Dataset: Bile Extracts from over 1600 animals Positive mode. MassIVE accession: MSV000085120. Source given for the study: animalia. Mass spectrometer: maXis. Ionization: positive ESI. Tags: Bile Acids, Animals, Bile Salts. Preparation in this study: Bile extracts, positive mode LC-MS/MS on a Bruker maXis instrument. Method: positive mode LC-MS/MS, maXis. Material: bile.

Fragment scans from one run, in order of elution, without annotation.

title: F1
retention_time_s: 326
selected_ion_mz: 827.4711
MZ: [104.1073, 184.0738, 253.1790, 332.1228, 412.2407, 413.2453, 437.0628, 437.1929, 438.1182, 438.1970, 439.1913, 489.1192, 556.2596]
ab: [22, 136, 16, 13, 25, 15, 29, 999, 21, 280, 32, 14, 13]

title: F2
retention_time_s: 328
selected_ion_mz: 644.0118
MZ: [107.0869, 113.0222, 151.0769, 152.0826, 153.0810, 175.0704, 175.1133, 184.0706, 185.0807, 191.1114, 192.1091, 217.0842, 247.0968, 291.0879, 292.0997, 319.1791, 335.2217, 375.2123, 389.2953, 496.3300, 554.2192, 644.0076]
ab: [34, 34, 999, 109, 46, 205, 40, 262, 62, 78, 47, 147, 103, 78, 35, 44, 51, 45, 93, 46, 39, 107]

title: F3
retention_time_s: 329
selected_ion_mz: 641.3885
MZ: [123.0810, 135.1103, 151.0760, 152.0759, 172.0475, 175.0751, 184.0730, 191.0995, 192.0984, 217.0572, 217.0896, 233.0754, 247.1015, 291.0609, 291.0954, 297.2430, 389.2775, 429.3147, 432.2576, 437.2295, 512.3560, 641.3822]
ab: [81, 65, 999, 134, 57, 138, 418, 119, 56, 69, 183, 66, 79, 71, 129, 57, 58, 67, 61, 64, 68, 68]

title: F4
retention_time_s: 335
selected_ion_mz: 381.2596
MZ: [109.1049, 110.0719, 114.0644, 121.9930, 125.0013, 128.0381, 131.0818, 184.0728, 185.1364, 186.1368, 201.1612, 209.1103, 217.0732, 222.9946, 231.1749, 235.1678, 245.1480, 268.1716, 381.2586]
ab: [21, 20, 34, 20, 34, 20, 19, 395, 20, 20, 23, 33, 18, 29, 19, 19, 20, 39, 999]

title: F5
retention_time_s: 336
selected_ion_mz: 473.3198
MZ: [125.0069, 143.0949, 156.0808, 159.1214, 184.0729, 185.0424, 234.9386, 235.1713, 272.9311, 301.1192, 303.1905, 314.1365, 334.6983, 413.2633, 471.2915, 473.3203]
ab: [40, 42, 58, 46, 501, 48, 42, 47, 44, 46, 43, 54, 44, 58, 44, 999]

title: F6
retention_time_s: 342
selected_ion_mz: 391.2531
MZ: [98.9731, 117.0236, 118.0515, 125.0000, 148.9829, 149.0233, 149.0612, 150.0292, 167.0540, 184.0740, 185.0771, 240.1551, 244.1152, 247.9638, 264.1485, 302.2043, 367.1509, 378.1411, 389.1732, 389.2282]
ab: [26, 21, 56, 43, 23, 659, 22, 83, 22, 999, 79, 21, 21, 23, 21, 37, 24, 22, 22, 22]

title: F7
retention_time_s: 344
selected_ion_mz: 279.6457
MZ: [104.1072, 112.9908, 124.9996, 131.0010, 149.0154, 165.0299, 167.0239, 181.0275, 184.0730, 185.0772, 190.9577, 192.9569, 198.9694, 210.9636, 216.9732, 224.1048, 228.9767, 239.9943, 240.1017, 246.9892, 254.9957, 258.0447]
ab: [264, 120, 67, 113, 153, 44, 140, 95, 999, 99, 74, 45, 121, 52, 248, 69, 183, 55, 181, 108, 97, 64]

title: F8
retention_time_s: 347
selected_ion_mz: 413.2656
MZ: [101.0524, 105.0720, 119.0859, 135.1186, 140.0662, 145.0997, 149.0945, 161.1056, 184.0733, 185.0833, 189.0110, 197.1226, 213.1578, 215.1814, 255.2084, 279.2021, 287.1857, 298.1387, 300.1532, 301.1360, 354.2355, 413.2669]
ab: [75, 93, 97, 118, 61, 83, 62, 57, 999, 97, 188, 77, 61, 88, 65, 81, 72, 65, 58, 63, 63, 97]

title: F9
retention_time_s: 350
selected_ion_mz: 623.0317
MZ: [151.0749, 184.0733, 269.9336, 289.9416, 331.9527, 333.9481, 351.9631, 352.9470, 353.9559, 393.9700, 395.9615, 413.9732, 415.9684, 455.9865, 457.9805, 475.9877, 477.9887, 478.9844, 540.0046, 541.0157, 558.0165, 623.0298]
ab: [73, 231, 48, 64, 101, 56, 86, 60, 51, 225, 50, 103, 148, 202, 46, 193, 389, 57, 999, 86, 377, 832]

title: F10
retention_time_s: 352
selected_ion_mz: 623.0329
MZ: [151.0732, 184.0715, 247.9301, 287.9487, 289.9409, 290.9267, 331.9506, 351.9596, 393.9714, 413.9723, 415.9691, 455.9863, 457.9795, 475.9908, 477.9876, 478.9800, 539.9221, 540.0029, 541.0057, 558.0191, 559.0278, 623.0327]
ab: [47, 177, 53, 50, 58, 61, 105, 108, 216, 152, 111, 170, 69, 232, 412, 63, 71, 999, 111, 306, 47, 910]

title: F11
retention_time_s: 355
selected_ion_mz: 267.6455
MZ: [98.9448, 104.1080, 107.0844, 112.9925, 125.0002, 135.1211, 139.0247, 149.0109, 157.0988, 162.9507, 167.0239, 184.0731, 185.0379, 190.9675, 192.9597, 210.9701, 216.9762, 224.1074, 228.9771, 240.0916, 255.0989, 258.0412]
ab: [57, 446, 67, 60, 73, 61, 54, 136, 54, 65, 108, 999, 55, 85, 76, 108, 455, 57, 258, 83, 61, 169]

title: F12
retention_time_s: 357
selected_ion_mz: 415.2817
MZ: [100.0402, 107.0828, 124.9982, 126.0477, 133.1074, 137.0424, 173.1301, 184.0711, 185.0794, 186.0736, 189.0118, 193.1253, 203.1878, 211.1347, 242.0966, 255.1844, 264.1400, 301.1359, 306.1890, 397.3084, 413.2487, 415.2804]
ab: [53, 98, 70, 62, 83, 70, 95, 999, 141, 55, 99, 56, 83, 54, 58, 57, 63, 54, 54, 72, 85, 813]

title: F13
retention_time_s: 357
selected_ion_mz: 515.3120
MZ: [104.1077, 146.9462, 146.9826, 164.9936, 184.0743, 185.0634, 227.1302, 240.1043, 246.1467, 313.1930, 313.2729, 314.2773, 327.0812, 337.2273, 415.2333, 421.0618, 459.1136, 459.2463, 460.2535, 478.2444, 478.3256, 495.2452]
ab: [295, 12, 209, 18, 117, 17, 13, 14, 11, 12, 200, 18, 12, 15, 23, 13, 40, 999, 114, 14, 20, 14]

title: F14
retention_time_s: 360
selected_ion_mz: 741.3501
MZ: [104.1087, 184.0070, 184.0742, 185.0737, 301.1373, 302.1503, 347.2088, 349.0556, 349.2278, 350.0653, 351.0868, 367.0666, 381.2551, 413.1810, 413.2645, 414.2674, 415.2799, 417.2386, 485.2579, 544.3340, 545.3405, 739.4412]
ab: [64, 28, 999, 55, 144, 29, 30, 413, 36, 125, 23, 23, 43, 38, 582, 230, 201, 30, 39, 27, 30, 21]

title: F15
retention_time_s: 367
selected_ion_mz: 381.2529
MZ: [124.0506, 125.0008, 136.9869, 157.1061, 163.0137, 163.0918, 163.1149, 164.0722, 184.0285, 184.0722, 185.0817, 192.1440, 210.1563, 220.1392, 229.0702, 234.1220, 241.0729, 247.0850, 261.0898, 340.1860, 379.1999, 379.2441]
ab: [46, 67, 41, 51, 81, 47, 46, 35, 80, 999, 41, 48, 36, 46, 37, 35, 39, 120, 91, 41, 59, 37]

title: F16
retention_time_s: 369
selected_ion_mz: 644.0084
MZ: [104.1098, 152.0688, 184.0733, 188.0927, 250.0361, 317.2067, 319.2042, 319.2319, 321.2026, 341.3042, 349.2357, 350.2235, 453.3327, 463.2885, 469.3293, 470.3303, 471.2952, 471.3432, 585.3077, 641.1605, 642.1547, 644.0001]
ab: [61, 55, 999, 75, 55, 88, 56, 65, 58, 160, 57, 62, 96, 64, 115, 52, 90, 93, 61, 54, 75, 115]

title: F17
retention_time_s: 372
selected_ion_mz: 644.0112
MZ: [104.0999, 125.0023, 145.0352, 146.9856, 184.0712, 185.0787, 186.0788, 207.1078, 258.9400, 319.1985, 319.2380, 341.3077, 349.2288, 361.2099, 365.1342, 421.1784, 469.3272, 470.3004, 470.3316, 471.3327, 478.3160, 644.0130]
ab: [46, 53, 33, 41, 999, 134, 97, 35, 32, 39, 33, 158, 51, 41, 69, 35, 220, 87, 86, 76, 46, 55]

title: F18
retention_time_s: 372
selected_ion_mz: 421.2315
MZ: [97.0710, 124.9947, 141.0877, 146.9810, 147.9872, 164.9908, 184.0743, 185.0751, 203.0169, 203.0445, 204.0535, 209.1299, 221.0536, 222.0593, 247.0672, 277.1193, 321.1417, 322.1412, 323.1526, 419.1800, 419.2709, 421.2322]
ab: [23, 24, 58, 757, 54, 23, 372, 57, 42, 139, 35, 27, 488, 41, 27, 29, 937, 118, 36, 25, 35, 999]

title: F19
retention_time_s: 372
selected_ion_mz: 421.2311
MZ: [112.0448, 120.9587, 125.0039, 146.9825, 152.0474, 164.9932, 184.0737, 185.0781, 193.0927, 203.0435, 221.0547, 222.0586, 223.1283, 260.1568, 321.1361, 322.1510, 323.1226, 323.1542, 353.1329, 377.2030, 419.2145, 421.2277]
ab: [31, 26, 29, 693, 25, 89, 563, 50, 31, 205, 699, 68, 25, 26, 677, 169, 27, 35, 32, 37, 30, 999]

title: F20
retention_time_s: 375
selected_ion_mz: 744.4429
MZ: [146.9779, 184.0738, 185.0735, 283.1555, 305.1375, 321.1378, 349.2204, 350.2182, 350.2425, 351.2548, 419.1808, 421.1628, 421.2264, 558.3399, 559.3655, 561.3760, 562.3792, 563.3893, 685.3685, 686.3694, 687.3807, 744.4437]
ab: [150, 999, 98, 50, 101, 65, 144, 43, 50, 53, 145, 73, 290, 44, 43, 532, 141, 48, 292, 137, 52, 201]

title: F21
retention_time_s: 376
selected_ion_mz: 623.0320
MZ: [124.9998, 184.0732, 185.0807, 204.9732, 287.9526, 289.9413, 331.9519, 351.9572, 353.9615, 393.9684, 395.9722, 413.9738, 415.9716, 455.9879, 457.9794, 475.9873, 477.9902, 478.9921, 540.0038, 541.0087, 558.0198, 623.0322]
ab: [29, 999, 42, 25, 26, 35, 68, 45, 26, 106, 25, 59, 62, 67, 27, 110, 175, 24, 442, 55, 145, 440]

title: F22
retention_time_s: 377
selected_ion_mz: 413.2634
MZ: [107.0861, 124.9778, 124.9957, 132.0297, 157.1082, 180.0652, 184.0730, 185.0691, 187.1586, 199.1537, 203.0097, 219.0429, 231.0956, 247.0890, 269.1062, 301.1381, 306.1959, 327.2139, 339.2213, 351.1915, 364.2171, 389.2235]
ab: [47, 49, 87, 98, 55, 45, 999, 55, 56, 72, 49, 47, 69, 78, 55, 127, 47, 49, 84, 45, 57, 53]

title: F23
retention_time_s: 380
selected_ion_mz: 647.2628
MZ: [104.1055, 113.1046, 146.9809, 184.0728, 185.0730, 249.0651, 301.1282, 301.1488, 302.1476, 335.0296, 335.1238, 335.2428, 336.1279, 337.0961, 337.1326, 349.2367, 365.1218, 365.2225, 366.2352, 367.2296, 373.1973, 463.3346]
ab: [40, 18, 36, 949, 21, 19, 54, 69, 41, 38, 999, 22, 186, 25, 23, 47, 18, 43, 23, 20, 26, 26]

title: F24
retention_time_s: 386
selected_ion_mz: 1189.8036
MZ: [104.1063, 184.0743, 185.0797, 487.2935, 506.3550, 524.2312, 524.3706, 525.3718, 526.3828, 546.3440, 547.3432, 599.5090, 600.4932, 629.3552, 660.4078, 666.4349, 667.4423, 668.4471, 688.4151, 710.4021, 769.5386, 1189.8065]
ab: [103, 999, 88, 20, 53, 27, 845, 246, 91, 83, 51, 40, 26, 41, 28, 675, 215, 49, 47, 21, 25, 180]

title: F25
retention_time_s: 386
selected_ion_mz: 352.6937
MZ: [98.9875, 125.0015, 133.1009, 149.0310, 163.0166, 169.0492, 181.0309, 181.1277, 184.0724, 209.0562, 227.0481, 240.1037, 243.0551, 245.0189, 245.0678, 246.0659, 250.0717, 263.0139, 263.0788, 264.0880, 331.2240, 350.2352]
ab: [71, 72, 66, 74, 222, 60, 132, 78, 346, 69, 116, 115, 83, 71, 946, 117, 66, 71, 999, 150, 141, 119]

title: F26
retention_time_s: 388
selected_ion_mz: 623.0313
MZ: [184.0733, 185.0738, 269.9343, 287.9483, 289.9412, 290.9285, 331.9543, 351.9556, 373.9667, 393.9367, 393.9672, 395.9759, 413.9807, 415.9714, 455.9922, 457.9797, 475.9922, 477.9891, 540.0054, 541.0128, 558.0125, 623.0317]
ab: [999, 51, 46, 44, 81, 55, 97, 74, 51, 67, 130, 48, 116, 102, 138, 67, 171, 358, 794, 73, 300, 725]

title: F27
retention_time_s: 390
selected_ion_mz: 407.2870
MZ: [95.0860, 125.0003, 184.0730, 185.0397, 185.0777, 262.2194, 290.1383, 290.2092, 291.2124, 308.2155, 309.2255, 346.2369, 364.2106, 364.2486, 365.2457, 405.2964]
ab: [18, 51, 999, 13, 50, 17, 28, 349, 63, 64, 16, 15, 17, 35, 22, 15]

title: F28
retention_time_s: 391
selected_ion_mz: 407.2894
MZ: [125.0017, 163.0204, 184.0735, 185.0336, 185.0738, 186.0681, 221.1005, 247.0790, 261.1005, 262.2088, 263.2197, 265.2704, 272.1938, 290.2108, 291.2134, 307.1878, 308.2232, 309.2274, 364.2483, 365.2438, 405.2377, 405.2809]
ab: [55, 10, 999, 16, 86, 18, 10, 13, 10, 16, 17, 12, 13, 381, 71, 19, 88, 22, 56, 27, 11, 18]

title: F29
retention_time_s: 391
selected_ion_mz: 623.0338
MZ: [184.0733, 185.0776, 248.9805, 287.9491, 289.9445, 290.9261, 329.9586, 331.9487, 351.9585, 354.9500, 393.9768, 413.9796, 415.9739, 455.9891, 457.9861, 475.9897, 477.9904, 540.0057, 541.0090, 558.0165, 559.0260, 623.0307]
ab: [999, 68, 30, 39, 39, 39, 44, 58, 47, 33, 156, 103, 122, 132, 44, 146, 273, 646, 83, 191, 37, 570]

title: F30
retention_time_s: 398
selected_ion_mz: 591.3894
MZ: [95.0177, 125.0004, 151.0749, 152.0757, 165.0928, 175.0764, 177.0913, 184.0755, 185.0790, 191.1060, 205.1254, 217.0898, 245.0662, 247.0957, 255.0983, 291.0726, 293.1002, 315.1989, 321.2425, 480.3448, 481.3625, 591.3862]
ab: [55, 58, 982, 115, 50, 284, 82, 999, 77, 490, 129, 114, 57, 102, 69, 92, 62, 51, 150, 113, 60, 61]

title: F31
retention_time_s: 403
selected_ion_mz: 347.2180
MZ: [97.0294, 98.9756, 104.1122, 124.9980, 151.0714, 183.0583, 184.0738, 185.0807, 212.0450, 217.0798, 229.0763, 247.0403, 247.0793, 265.0811, 270.0999, 345.2112]
ab: [47, 42, 91, 115, 38, 38, 999, 120, 36, 59, 42, 38, 120, 35, 40, 225]

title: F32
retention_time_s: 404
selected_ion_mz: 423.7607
MZ: [124.9955, 163.0133, 181.0269, 184.0743, 229.0466, 229.0796, 247.0847, 269.1087, 273.1024, 275.0862, 287.1122, 331.2143, 333.1744, 351.1823, 352.1896, 369.1957, 370.1915, 387.2035, 388.2145, 389.2012, 391.1981, 419.2504]
ab: [116, 306, 124, 562, 75, 192, 563, 158, 67, 66, 403, 60, 111, 473, 130, 736, 208, 999, 192, 72, 52, 250]

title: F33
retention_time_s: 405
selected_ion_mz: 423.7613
MZ: [123.1164, 124.9986, 163.0180, 181.0244, 184.0741, 229.0777, 247.0854, 269.1060, 270.1016, 287.1202, 331.2169, 351.1870, 352.1737, 369.1934, 370.1975, 371.2069, 387.2024, 388.2080, 389.2065, 419.2558, 420.2710, 421.2307]
ab: [64, 160, 290, 85, 612, 150, 592, 154, 69, 135, 100, 474, 65, 866, 282, 80, 999, 180, 81, 262, 67, 75]

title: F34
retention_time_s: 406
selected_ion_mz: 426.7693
MZ: [104.1092, 124.9986, 125.0255, 146.9793, 163.0133, 184.0728, 187.0649, 225.1023, 229.0700, 240.0939, 247.0830, 251.0826, 287.1137, 351.1878, 352.1812, 355.1852, 369.1901, 370.1901, 387.2076, 388.2045, 419.2549, 420.2554]
ab: [107, 145, 93, 255, 160, 999, 83, 78, 200, 102, 547, 101, 127, 273, 118, 82, 462, 201, 276, 167, 215, 157]

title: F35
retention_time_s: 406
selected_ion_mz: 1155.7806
MZ: [184.0739, 613.2853, 613.3370, 614.3435, 647.4966, 672.4257, 673.2863, 673.4189, 674.4347, 702.4250, 724.4315, 771.4219, 771.4728, 772.5052, 808.5748, 830.3121, 830.3696, 830.4253, 830.5487, 831.5583, 832.5389, 833.5813]
ab: [100, 30, 91, 35, 44, 466, 30, 165, 92, 27, 35, 29, 167, 43, 42, 30, 36, 64, 999, 449, 138, 37]

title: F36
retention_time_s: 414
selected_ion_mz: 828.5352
MZ: [124.9982, 146.9828, 184.0726, 185.0755, 545.3726, 643.4511, 644.4572, 645.4689, 646.4681, 647.3475, 647.4830, 648.4904, 649.4839, 738.4228, 769.2108, 769.4621, 770.3203, 770.4639, 771.4738, 772.4732, 773.4927, 828.5383]
ab: [21, 37, 999, 45, 13, 19, 14, 424, 189, 14, 271, 93, 13, 21, 16, 301, 14, 134, 183, 45, 25, 204]

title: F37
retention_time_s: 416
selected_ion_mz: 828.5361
MZ: [125.0005, 146.9802, 184.0739, 185.0762, 513.2159, 623.4889, 643.4637, 644.4529, 645.3247, 645.4690, 646.4739, 647.4839, 648.4879, 649.4695, 769.2833, 769.4599, 770.3229, 770.4618, 771.4764, 772.4830, 826.5104, 828.5394]
ab: [28, 65, 999, 62, 19, 16, 32, 15, 42, 899, 386, 330, 86, 18, 17, 585, 15, 245, 215, 77, 16, 346]

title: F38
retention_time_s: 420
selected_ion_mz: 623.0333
MZ: [184.0726, 289.9391, 290.9308, 291.9376, 309.9576, 331.9533, 351.9604, 352.9438, 353.9586, 393.9722, 395.9661, 413.9800, 415.9651, 455.9874, 457.9925, 475.9947, 477.9903, 478.9827, 540.0084, 541.0103, 558.0195, 623.0297]
ab: [271, 60, 51, 70, 51, 175, 135, 55, 54, 224, 93, 135, 128, 260, 72, 188, 383, 76, 999, 122, 275, 776]

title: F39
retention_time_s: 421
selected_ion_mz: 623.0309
MZ: [184.0723, 204.9708, 269.9405, 289.9428, 291.9372, 329.9600, 331.9526, 351.9560, 352.9440, 373.9676, 391.9754, 393.9709, 413.9780, 415.9724, 455.9843, 457.9760, 475.9966, 477.9861, 540.0074, 541.0157, 558.0123, 623.0313]
ab: [293, 60, 64, 68, 62, 76, 177, 81, 59, 63, 75, 273, 135, 160, 160, 106, 320, 386, 999, 107, 275, 822]

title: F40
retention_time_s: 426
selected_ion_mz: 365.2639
MZ: [200.0319, 363.2383, 365.2626]
ab: [57, 110, 999]

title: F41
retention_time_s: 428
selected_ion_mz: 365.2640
MZ: [104.0861, 184.0739, 221.1321, 231.0935, 317.2009, 365.2650]
ab: [61, 115, 51, 54, 55, 999]

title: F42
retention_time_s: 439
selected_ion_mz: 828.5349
MZ: [104.1064, 125.0020, 146.9856, 184.0736, 185.0770, 186.0792, 437.3084, 643.4490, 644.4565, 645.4702, 646.4001, 646.4709, 647.4692, 648.4291, 648.5044, 767.4458, 768.4473, 769.4685, 770.4684, 771.4628, 826.5521, 828.5355]
ab: [12, 22, 18, 999, 70, 12, 11, 47, 16, 253, 23, 130, 35, 10, 10, 29, 10, 186, 73, 36, 17, 72]

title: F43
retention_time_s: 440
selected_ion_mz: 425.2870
MZ: [98.9944, 134.9969, 154.9962, 172.1351, 184.0728, 189.0074, 215.1638, 225.1164, 255.0819, 257.0804, 301.1157, 301.1411, 367.1996, 375.1770, 423.2525, 423.2766, 425.2822]
ab: [33, 67, 30, 33, 239, 37, 32, 32, 59, 36, 37, 37, 32, 31, 34, 41, 999]

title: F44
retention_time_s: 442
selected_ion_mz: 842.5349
MZ: [104.1089, 146.9799, 184.0728, 185.0792, 186.0729, 467.3538, 489.3483, 499.3740, 500.3856, 624.3695, 655.4409, 657.4337, 659.4805, 660.4194, 660.4941, 661.4919, 662.4988, 663.5024, 783.4810, 784.4689, 785.4827, 842.5461]
ab: [19, 54, 999, 84, 31, 25, 17, 22, 16, 19, 16, 16, 317, 19, 119, 84, 18, 18, 262, 68, 69, 105]

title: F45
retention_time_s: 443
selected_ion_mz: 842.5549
MZ: [125.0005, 146.9808, 184.0734, 185.0761, 186.0718, 365.2284, 451.3204, 453.3290, 489.3439, 499.3629, 623.3486, 655.4722, 659.4811, 660.4898, 661.4862, 662.4943, 783.3518, 783.4824, 784.4735, 785.4771, 786.4805, 842.5669]
ab: [41, 37, 999, 91, 30, 15, 14, 14, 22, 17, 22, 15, 237, 90, 58, 32, 14, 154, 70, 68, 26, 79]

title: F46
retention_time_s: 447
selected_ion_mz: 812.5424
MZ: [146.9830, 184.0727, 185.0771, 186.0768, 519.3525, 626.4523, 627.4583, 628.4599, 629.4042, 629.4728, 630.4784, 631.4911, 751.4163, 751.4730, 752.4343, 753.4664, 754.4751, 755.4180, 755.4803, 808.5145, 810.5114, 812.5375]
ab: [29, 999, 81, 12, 15, 13, 28, 17, 36, 218, 81, 34, 18, 12, 13, 159, 77, 14, 12, 12, 13, 66]

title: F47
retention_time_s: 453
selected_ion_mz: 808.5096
MZ: [125.0004, 146.9837, 184.0730, 185.0763, 387.2489, 413.2424, 414.2586, 625.4443, 626.4478, 626.5759, 627.4486, 629.4720, 630.4730, 749.4318, 750.4443, 751.4637, 753.2938, 753.4637, 754.4838, 806.5011, 806.5577, 808.5142]
ab: [31, 80, 999, 56, 12, 12, 12, 214, 61, 13, 50, 458, 56, 121, 43, 25, 15, 229, 24, 14, 15, 51]

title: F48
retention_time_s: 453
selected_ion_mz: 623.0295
MZ: [184.0733, 204.9715, 269.9337, 289.9428, 311.9529, 331.9571, 351.9620, 353.9575, 393.9692, 413.9711, 415.9745, 455.9925, 457.9759, 475.9875, 477.9120, 477.9859, 479.0060, 540.0070, 541.0103, 558.0177, 559.0120, 623.0320]
ab: [468, 59, 69, 90, 78, 145, 71, 62, 258, 121, 192, 204, 67, 191, 61, 466, 61, 999, 124, 316, 56, 952]

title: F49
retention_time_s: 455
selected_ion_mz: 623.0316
MZ: [125.9959, 168.0056, 184.0739, 185.0799, 289.9414, 290.9243, 291.9401, 331.9539, 351.9607, 393.9686, 413.9742, 415.9707, 455.9085, 455.9872, 475.9894, 477.9870, 478.9973, 540.0074, 541.0074, 558.0165, 559.0251, 623.0326]
ab: [74, 47, 413, 82, 76, 46, 55, 73, 103, 225, 82, 136, 53, 178, 197, 326, 61, 886, 146, 323, 46, 999]

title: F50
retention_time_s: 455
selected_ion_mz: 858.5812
MZ: [104.1087, 184.0335, 184.0730, 185.0764, 443.2504, 671.4731, 672.4921, 673.4988, 674.4960, 675.5110, 676.5197, 677.5107, 797.5058, 798.5118, 799.4390, 799.5068, 800.4419, 800.5171, 801.5161, 856.5063, 856.5741, 858.5710]
ab: [25, 58, 999, 35, 25, 28, 37, 126, 103, 225, 150, 49, 79, 44, 79, 220, 44, 89, 27, 29, 54, 151]

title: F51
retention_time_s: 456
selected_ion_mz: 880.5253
MZ: [95.0866, 146.9844, 184.0358, 184.0734, 185.0742, 327.2357, 627.4556, 629.4649, 630.4239, 630.4878, 631.4948, 694.4927, 753.3381, 753.4685, 754.4724, 812.3962, 812.5413, 813.4813, 813.5512, 814.5365, 814.5858, 825.5103]
ab: [42, 56, 78, 999, 84, 51, 54, 430, 76, 189, 71, 41, 85, 670, 247, 51, 476, 124, 274, 64, 45, 45]

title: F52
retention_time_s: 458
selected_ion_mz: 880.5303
MZ: [133.0994, 146.9813, 184.0748, 185.0703, 489.3612, 611.4757, 629.4794, 630.3491, 630.4186, 630.4801, 631.4833, 695.4833, 753.3468, 753.4680, 754.4643, 755.4778, 812.5436, 813.5485, 814.5011, 814.5538, 820.4077, 820.4888]
ab: [45, 66, 999, 80, 49, 43, 452, 42, 64, 249, 75, 41, 49, 535, 213, 100, 505, 143, 61, 68, 53, 44]

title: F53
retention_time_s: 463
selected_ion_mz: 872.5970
MZ: [146.9835, 184.0285, 184.0732, 185.0770, 226.9558, 485.3177, 625.4437, 629.4807, 689.3610, 689.5275, 690.4677, 690.5323, 691.5213, 749.4337, 812.5305, 813.5261, 814.4724, 814.5308, 815.4556, 815.5305, 870.5672, 872.6035]
ab: [57, 49, 999, 81, 29, 77, 49, 46, 36, 535, 56, 151, 92, 32, 35, 391, 62, 190, 35, 86, 34, 189]

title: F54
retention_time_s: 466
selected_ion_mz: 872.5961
MZ: [124.9982, 146.9801, 184.0726, 185.0696, 485.3038, 627.4698, 687.4997, 689.5312, 690.5325, 691.5370, 751.4537, 810.5430, 811.4723, 811.5211, 812.5394, 813.4051, 813.5199, 814.4920, 814.5360, 815.5226, 870.6129, 872.6070]
ab: [30, 38, 999, 50, 36, 39, 34, 231, 174, 46, 54, 32, 29, 44, 27, 21, 193, 71, 125, 42, 22, 147]

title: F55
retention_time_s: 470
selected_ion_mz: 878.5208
MZ: [146.9847, 158.9705, 184.0749, 185.0776, 200.9544, 487.3240, 627.3572, 627.4464, 628.4244, 628.4728, 629.4758, 630.4691, 657.5015, 697.4749, 751.3582, 751.4505, 752.3870, 752.4575, 753.4650, 810.5302, 811.5346, 812.5366]
ab: [91, 50, 999, 97, 90, 44, 53, 334, 90, 103, 73, 42, 91, 49, 62, 340, 47, 106, 132, 282, 150, 90]

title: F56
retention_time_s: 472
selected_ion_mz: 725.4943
MZ: [138.9987, 184.0733, 251.1281, 253.1117, 287.1272, 337.0518, 361.3070, 363.2473, 364.2505, 365.2616, 381.1416, 383.2567, 385.1608, 385.2324, 386.1883, 386.2388, 387.2258, 387.2740, 389.2990, 413.2703, 426.2578, 427.2745]
ab: [28, 440, 149, 29, 76, 25, 34, 488, 125, 38, 21, 39, 83, 999, 35, 287, 26, 21, 21, 35, 30, 42]

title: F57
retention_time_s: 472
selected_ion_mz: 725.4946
MZ: [138.9998, 184.0059, 184.0301, 184.0738, 195.0927, 226.9422, 251.1223, 252.1274, 287.1207, 314.2054, 361.3048, 363.1793, 363.2495, 364.2525, 365.2636, 381.2751, 385.1728, 385.2339, 386.2384, 403.3219, 413.2679, 545.4000]
ab: [45, 36, 31, 432, 32, 64, 147, 41, 38, 28, 91, 51, 592, 109, 69, 31, 120, 999, 197, 45, 33, 32]

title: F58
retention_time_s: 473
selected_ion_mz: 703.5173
MZ: [135.0065, 138.9998, 184.0732, 185.0794, 216.9177, 226.9516, 251.1252, 265.1366, 273.1400, 275.1356, 361.2981, 363.1805, 363.2504, 364.2536, 364.2880, 365.2691, 382.1573, 405.2944, 409.2107, 489.3671, 517.3489, 519.3962]
ab: [37, 59, 624, 50, 36, 158, 236, 79, 38, 47, 53, 39, 999, 186, 57, 128, 37, 36, 39, 43, 40, 39]

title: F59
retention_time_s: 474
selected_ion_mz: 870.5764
MZ: [146.9812, 184.0722, 185.0751, 226.9507, 495.3887, 627.4308, 627.4567, 687.4045, 687.4447, 687.5101, 688.4775, 688.5170, 689.5062, 751.4598, 810.5283, 811.3825, 811.5121, 812.4950, 813.4556, 813.5076, 814.5325, 870.5888]
ab: [124, 999, 48, 53, 44, 49, 53, 67, 74, 382, 104, 162, 143, 48, 68, 35, 184, 90, 62, 77, 50, 173]

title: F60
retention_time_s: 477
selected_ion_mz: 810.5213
MZ: [124.9966, 146.9817, 184.0736, 185.0743, 200.9522, 419.3085, 625.4456, 625.4995, 626.4462, 626.5964, 627.4573, 628.4601, 629.4715, 630.4717, 748.4642, 749.4286, 750.4360, 751.4523, 752.4484, 753.4637, 808.5742, 810.5183]
ab: [19, 145, 999, 51, 19, 22, 79, 20, 24, 16, 254, 102, 85, 23, 17, 32, 24, 132, 72, 55, 20, 48]
